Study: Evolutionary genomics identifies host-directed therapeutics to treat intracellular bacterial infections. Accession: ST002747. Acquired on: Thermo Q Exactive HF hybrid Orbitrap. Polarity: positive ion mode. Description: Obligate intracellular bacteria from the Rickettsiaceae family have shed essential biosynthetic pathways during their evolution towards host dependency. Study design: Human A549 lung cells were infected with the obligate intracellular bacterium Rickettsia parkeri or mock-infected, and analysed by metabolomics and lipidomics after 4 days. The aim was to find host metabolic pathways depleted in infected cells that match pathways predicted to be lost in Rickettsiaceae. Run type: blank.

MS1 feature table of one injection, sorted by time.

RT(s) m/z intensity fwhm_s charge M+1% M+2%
286 108.044 7.5e4 56 - - -
287 287.888 6.1e5 76 - - -
287 95.086 2.5e5 44 - - -
287 182.975 1.4e5 6 - - -
287 197.167 1.2e5 18 - - -
287 407.822 8.7e4 14 - - -
287 114.091 1.1e6 15 - - -
287 354.932 1.9e5 38 - - -
288 213.087 1.1e5 26 - - -
288 399.358 9.0e4 3 - - -
288 241.002 7.8e4 5 - - -
289 116.107 2.9e5 60 - - -
289 738.646 1.1e5 3 - - -
289 99.013 1.0e5 3 - - -
289 251.128 7.8e4 25 - - -
289 214.034 1.7e5 7 - - -
289 246.243 9.4e4 17 - - -
289 167.107 7.9e4 6 - - -
289 182.137 6.0e5 12 1 11 -
289 182.994 1.8e5 7 - - -
289 183.984 1.7e5 8 - - -
289 96.972 1.4e5 27 - - -
289 480.272 1.0e5 3 - - -
289 156.138 9.0e4 12 - - -
289 170.985 8.8e4 61 - - -
289 172.170 7.5e4 7 - - -
290 116.143 5.9e5 44 1 10 -
290 180.102 1.2e5 31 - - -
290 111.968 1.1e5 34 - - -
290 116.079 9.5e4 10 - - -
291 214.102 6.2e5 20 - - -
291 137.988 7.9e4 20 - - -
291 64.016 3.3e5 125 - - -
291 105.045 9.9e4 6 - - -
291 158.961 8.6e4 20 - - -
292 61.040 1.2e6 2 - - -
292 114.055 1.3e5 40 - - -
292 329.918 1.3e5 38 - - -
292 307.900 7.8e4 25 - - -
292 114.066 7.6e5 12 - - -
292 175.138 1.3e5 5 - - -
292 214.112 1.1e5 7 - - -
293 126.066 2.8e5 11 - - -
293 87.080 2.2e5 17 - - -
293 87.092 1.0e5 4 - - -
293 139.988 8.0e5 31 - - -
293 116.082 2.9e5 10 - - -
293 703.574 1.4e5 17 - - -
293 101.096 1.2e5 23 - - -
293 332.911 1.1e5 15 - - -
293 359.818 1.0e5 39 - - -
293 322.883 8.5e4 24 - - -
293 80.049 9.5e5 11 - - -
293 276.119 1.3e5 27 - - -
293 182.977 1.3e5 8 - - -
293 196.155 1.2e5 11 - - -
294 61.040 1.3e6 6 - - -
294 118.082 2.3e5 6 - - -
294 214.148 2.0e5 16 - - -
294 636.422 1.0e5 4 - - -
294 371.327 3.4e5 2 - - -
294 182.982 3.1e5 2 - - -
294 92.037 2.5e5 142 - - -
294 182.975 1.4e5 28 - - -
295 137.046 1.0e5 5 - - -
295 315.264 9.3e4 7 - - -
296 214.034 2.0e5 2 - - -
296 214.067 1.3e5 13 - - -
296 88.112 9.4e5 7 - - -
296 355.876 1.4e5 29 - - -
296 285.893 1.0e5 42 - - -
296 214.973 1.0e5 7 - - -
296 213.212 9.6e4 11 - - -
296 196.219 9.1e4 15 - - -
296 313.928 9.0e4 46 - - -
296 200.200 8.9e4 17 - - -
296 316.891 7.6e4 33 - - -
297 89.507 2.3e5 20 - - -
297 182.994 1.5e5 10 - - -
297 81.045 8.6e4 23 - - -
297 196.120 7.8e4 13 - - -
297 139.998 7.7e4 12 - - -
297 268.104 9.1e4 4 - - -
297 214.119 8.1e4 4 - - -
297 199.988 7.7e4 5 - - -
298 125.107 3.3e5 47 - - -
298 304.891 1.7e5 42 - - -
298 182.995 1.2e5 6 - - -
298 181.993 9.2e4 15 - - -
298 224.988 8.3e4 6 - - -
298 196.161 2.0e5 5 - - -
298 320.885 1.8e5 72 - - -
298 110.522 1.7e5 20 - - -
298 196.184 9.2e4 11 - - -
298 116.082 2.6e5 13 - - -
298 196.119 9.3e4 35 - - -
298 173.960 7.6e4 5 - - -
299 302.916 1.1e5 12 - - -
299 135.080 8.5e4 18 - - -
300 328.915 1.0e6 62 - - -
300 100.932 8.4e4 15 - - -
300 203.139 7.8e4 2 - - -
300 550.350 2.5e5 3 1 30 -
300 572.334 8.5e4 3 - - -
300 71.086 8.3e4 36 - - -
301 98.512 1.1e6 28 - - -
301 99.092 2.5e5 6 - - -
301 305.899 2.3e5 50 - - -
301 134.117 5.1e5 5 - - -
301 101.060 1.4e5 54 - - -
301 289.889 1.3e5 24 - - -
301 98.014 1.1e5 19 - - -
301 142.959 1.0e5 4 - - -
302 343.295 1.0e6 3 1 22 -
302 105.045 1.1e5 3 - - -
302 240.232 8.0e4 2 - - -
302 73.076 1.9e5 30 - - -
302 197.167 9.8e4 11 - - -
303 106.086 2.9e5 43 - - -
303 253.179 1.2e5 12 - - -
303 134.120 1.1e5 3 - - -
303 139.998 9.0e4 10 - - -
303 116.071 8.3e5 69 - - -
303 73.065 1.6e5 58 - - -
303 128.082 1.2e5 4 - - -
303 194.118 9.0e4 21 - - -
303 345.274 8.0e4 2 - - -
303 314.850 7.8e4 12 - - -
304 113.964 1.1e6 9 - - -
304 522.319 2.4e5 3 1 34 -
304 196.161 2.8e5 2 - - -
305 114.128 4.8e5 31 - - -
305 73.076 1.6e5 17 - - -
305 213.160 9.0e4 17 - - -
305 196.180 2.3e5 9 - - -
305 91.054 2.1e5 92 - - -
305 183.985 1.4e5 9 - - -
305 196.155 9.7e4 12 - - -
306 214.031 2.4e5 17 - - -
306 214.972 1.1e5 5 - - -
306 205.086 8.0e4 7 - - -
306 214.102 6.3e5 23 - - -
306 214.100 5.9e5 17 - - -
306 182.994 1.7e5 9 - - -
306 125.082 8.7e4 19 - - -
306 87.044 8.6e4 5 - - -
306 248.124 7.9e4 9 - - -
307 107.126 8.9e5 2 - - -
307 86.096 7.7e5 7 1 8 -
307 172.170 1.2e5 13 - - -
307 99.014 8.8e4 10 - - -
307 196.048 8.5e4 5 - - -
308 98.984 1.1e5 27 - - -
308 85.084 2.2e5 48 - - -
308 235.169 1.0e5 61 - - -
309 119.068 5.1e5 128 - - -
309 214.149 2.3e5 8 - - -
309 214.070 2.2e5 15 - - -
309 110.060 7.7e4 9 - - -
309 196.161 2.5e5 4 - - -
309 87.080 1.5e5 16 - - -
310 136.062 1.2e6 5 - - -
310 114.128 5.4e5 14 - - -
310 185.092 1.5e5 66 - - -
310 109.522 1.4e5 7 - - -
310 197.167 1.1e5 2 - - -
310 196.220 9.9e4 24 - - -
310 345.847 8.0e4 14 - - -
310 114.091 1.1e6 8 - - -
310 318.886 4.2e5 110 - - -
310 738.647 2.1e5 4 1 51 -
310 171.993 8.4e4 14 - - -
310 395.795 8.2e4 26 - - -
310 251.128 7.7e4 29 - - -
311 133.135 2.1e5 3 - - -
311 112.157 1.6e5 6 - - -
311 178.107 1.3e5 61 - - -
311 146.118 7.9e4 15 - - -
311 98.512 9.1e5 6 - - -
311 214.112 1.7e5 12 - - -
311 214.063 9.3e4 7 - - -
311 112.018 8.8e4 5 - - -
311 88.087 7.5e4 5 - - -
312 74.060 2.2e5 44 - - -
312 214.070 2.0e5 17 - - -
312 277.860 9.3e4 64 - - -
312 532.303 1.9e5 2 - - -
312 111.092 1.6e5 39 - - -
312 315.264 1.4e5 3 - - -
312 117.066 1.3e5 10 - - -
312 82.065 1.1e5 36 - - -
312 196.119 9.3e4 7 - - -
313 204.098 4.5e5 36 - - -
313 107.070 2.0e5 164 - - -
313 209.946 2.0e5 44 - - -
313 554.287 1.1e5 2 - - -
313 198.160 1.1e5 17 - - -
313 102.055 1.1e5 46 - - -
313 703.574 2.9e5 3 1 44 -
314 88.112 1.1e6 21 1 7 -
